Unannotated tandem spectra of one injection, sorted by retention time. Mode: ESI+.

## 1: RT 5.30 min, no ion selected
561.200 (999), 590.600 (706), 616.300 (706), 626.500 (710), 652.100 (708), 677.800 (705), 687.900 (706), 739.300 (717), 775.100 (709), 836.700 (707)

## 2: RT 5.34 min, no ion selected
499.300 (986), 524.900 (991), 535.100 (982), 560.800 (981), 683.800 (986), 771.000 (981), 796.700 (987), 832.500 (994), 919.700 (999), 945.400 (994)

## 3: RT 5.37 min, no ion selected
484.800 (729), 520.600 (730), 546.400 (735), 571.200 (999), 582.200 (729), 607.900 (729), 633.600 (736), 778.900 (969), 915.500 (733), 941.200 (729)

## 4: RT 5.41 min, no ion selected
450.400 (694), 531.500 (909), 547.300 (626), 716.500 (626), 742.200 (628), 767.900 (626), 793.500 (624), 865.200 (628), 873.100 (999), 890.900 (626)

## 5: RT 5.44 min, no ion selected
525.800 (993), 564.100 (985), 584.200 (987), 609.800 (985), 620.000 (999), 671.400 (994), 697.100 (987), 758.600 (985), 784.300 (988), 794.500 (994)

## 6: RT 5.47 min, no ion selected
523.600 (986), 538.900 (989), 615.900 (987), 641.500 (990), 718.500 (999), 744.100 (986), 800.900 (988), 843.500 (986), 903.500 (987), 923.500 (986)

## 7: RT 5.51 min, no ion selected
504.100 (626), 538.400 (999), 555.400 (628), 616.800 (629), 651.700 (803), 683.500 (630), 693.700 (626), 709.200 (626), 786.100 (626), 796.200 (627)

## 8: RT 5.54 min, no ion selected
490.500 (651), 494.800 (651), 520.500 (660), 530.700 (653), 571.700 (655), 623.000 (656), 648.700 (651), 716.800 (999), 725.600 (656), 735.700 (652)

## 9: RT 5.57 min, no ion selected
485.700 (994), 511.300 (990), 520.800 (997), 613.800 (999), 665.000 (994), 793.200 (989), 818.800 (988), 829.000 (993), 870.100 (992), 895.700 (993)

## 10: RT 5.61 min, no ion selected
466.100 (989), 707.000 (999), 732.700 (989), 742.800 (990), 794.000 (990), 809.600 (993), 860.800 (993), 866.300 (989), 886.400 (987), 912.000 (991)

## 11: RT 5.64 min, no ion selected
492.700 (687), 504.800 (999), 518.500 (691), 569.600 (687), 646.400 (690), 723.400 (695), 774.700 (688), 810.500 (691), 877.300 (691), 943.900 (687)

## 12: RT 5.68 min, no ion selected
468.000 (641), 509.100 (643), 662.900 (640), 714.100 (648), 739.800 (642), 777.500 (999), 816.600 (642), 842.300 (647), 893.600 (649), 919.200 (642)

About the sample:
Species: Homo sapiens
Strain: hMEC FL2
Material: mammary epithelial stem-like cells
Method: P264 scan
Title: Glucose-6-phosphate-dehydrogenase on old peroxisomes maintains self-renewal of epithelial stem cells after asymmetric cell division
